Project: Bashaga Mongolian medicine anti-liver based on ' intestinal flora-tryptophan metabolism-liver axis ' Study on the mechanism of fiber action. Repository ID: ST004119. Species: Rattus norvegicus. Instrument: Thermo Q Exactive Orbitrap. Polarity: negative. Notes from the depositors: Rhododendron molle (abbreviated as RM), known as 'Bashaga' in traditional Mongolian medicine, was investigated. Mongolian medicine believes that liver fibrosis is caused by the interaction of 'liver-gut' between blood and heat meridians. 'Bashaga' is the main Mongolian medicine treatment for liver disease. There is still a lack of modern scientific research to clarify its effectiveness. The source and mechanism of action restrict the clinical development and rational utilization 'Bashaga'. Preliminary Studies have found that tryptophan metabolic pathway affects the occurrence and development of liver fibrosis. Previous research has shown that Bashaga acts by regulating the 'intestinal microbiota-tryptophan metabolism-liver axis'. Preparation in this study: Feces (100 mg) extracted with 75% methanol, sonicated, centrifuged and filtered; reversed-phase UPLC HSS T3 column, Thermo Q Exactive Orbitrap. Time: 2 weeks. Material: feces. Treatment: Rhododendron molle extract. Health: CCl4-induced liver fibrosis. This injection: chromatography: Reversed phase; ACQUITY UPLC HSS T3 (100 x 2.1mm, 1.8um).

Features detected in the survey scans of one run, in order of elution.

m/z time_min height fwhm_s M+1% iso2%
391.285 7.24 7.8e8 8 27 4
783.577 7.24 4.3e8 8 54 15
437.291 7.24 4.7e7 10 31 4
805.559 7.24 2.2e7 8 54 16
307.191 7.24 1.9e7 8 19 -
427.262 7.24 1.4e7 12 30 28
491.210 7.24 9.7e6 10 30 5
837.494 7.24 8.1e6 8 46 16
836.488 7.24 7.2e6 8 - -
521.294 7.24 6.5e6 8 30 -
523.308 7.24 4.2e6 23 37 -
116.927 7.24 3.2e6 25 - -
339.200 7.24 2.8e6 10 29 -
289.181 7.24 2.5e6 8 - -
821.533 7.24 2.2e6 10 52 29
534.192 7.24 1.8e6 8 40 -
265.148 7.24 1.6e6 8 - -
515.304 7.24 1.3e6 10 - -
877.621 7.24 1.1e6 8 - -
509.289 7.24 8.2e5 12 - -
325.184 7.24 7.6e5 10 - -
489.216 7.24 6.4e5 8 - -
471.311 7.27 2.1e6 10 43 -
863.601 7.27 1.4e6 10 38 -
867.530 7.27 7.7e5 12 - -
781.562 7.31 1.0e7 8 48 -
476.263 7.31 3.0e6 8 33 -
449.244 7.31 1.4e6 11 - -
337.206 7.31 1.2e6 15 - -
804.547 7.31 9.0e5 6 - -
505.239 7.31 7.6e5 12 - -
910.616 7.31 6.2e5 6 - -
389.270 7.35 2.1e7 11 28 -
315.254 7.35 1.7e6 8 - -
162.838 7.35 1.5e6 17 - -
132.867 7.35 1.1e6 8 - -
521.243 7.35 6.2e5 11 34 -
141.867 7.38 2.4e6 28 - -
187.860 7.38 2.1e6 41 - -
170.832 7.38 2.0e6 19 4 -
461.327 7.38 2.0e6 8 31 -
160.841 7.38 1.9e6 15 - -
143.864 7.38 1.4e6 30 - -
134.864 7.38 7.2e5 30 - -
195.855 7.38 6.0e5 50 - -
457.333 7.45 1.3e6 9 37 -
132.867 7.45 8.7e5 59 - -
455.317 7.49 6.5e7 9 32 4
847.608 7.49 2.1e6 9 50 -
911.640 7.49 1.7e6 7 - -
504.370 7.49 1.2e6 9 30 -
616.158 7.49 9.8e5 11 30 78
608.208 7.49 9.1e5 7 34 36
601.247 7.49 9.1e5 11 28 -
501.322 7.49 9.1e5 11 36 -
540.295 7.49 8.5e5 7 28 -
489.322 7.52 1.1e6 9 33 -
535.274 7.52 1.1e6 13 32 -
473.328 7.52 9.2e5 11 30 -
538.354 7.56 1.1e6 9 37 -
214.879 7.60 1.5e6 43 3 31
122.893 7.60 9.3e5 52 - -
146.938 7.60 9.1e5 46 - -
241.899 7.60 8.9e5 30 - -
168.886 7.60 6.9e5 41 - -
433.332 7.63 1.1e6 13 31 -
349.238 7.67 3.1e6 9 23 -
461.327 7.67 1.3e6 11 33 -
452.278 7.70 5.5e6 9 23 4
537.325 7.70 8.2e5 11 34 -
477.359 7.70 6.6e5 11 28 -
311.223 7.74 4.4e6 9 18 -
481.354 7.74 1.2e6 13 30 6
174.955 7.81 9.3e5 74 4 -
271.228 7.85 7.5e6 11 17 1
499.274 7.85 6.5e5 22 31 -
540.331 7.89 7.6e6 9 26 5
190.928 7.89 6.7e5 106 - -
309.207 7.92 1.4e6 9 19 -
243.899 7.96 1.3e6 59 - -
453.301 7.96 7.3e5 9 - -
449.327 8.03 6.6e6 9 28 5
481.354 8.03 1.3e6 9 32 -
295.228 8.03 6.2e5 11 19 -
483.312 8.07 2.1e6 11 31 -
115.919 8.07 1.5e6 33 - -
455.317 8.10 1.6e7 9 30 -
373.205 8.10 4.3e6 22 19 4
197.807 8.10 1.3e6 74 - -
478.294 8.10 1.3e6 9 25 -
523.304 8.10 1.1e6 7 30 -
195.810 8.10 1.0e6 74 - -
433.332 8.10 6.5e5 9 25 -
199.804 8.10 6.0e5 72 - -
501.322 8.10 6.0e5 9 39 -
436.283 8.14 1.9e6 11 25 -
537.289 8.14 1.3e6 13 34 5
146.938 8.14 6.8e5 33 - -
457.333 8.21 3.3e6 9 33 -
115.919 8.25 1.7e6 9 - -
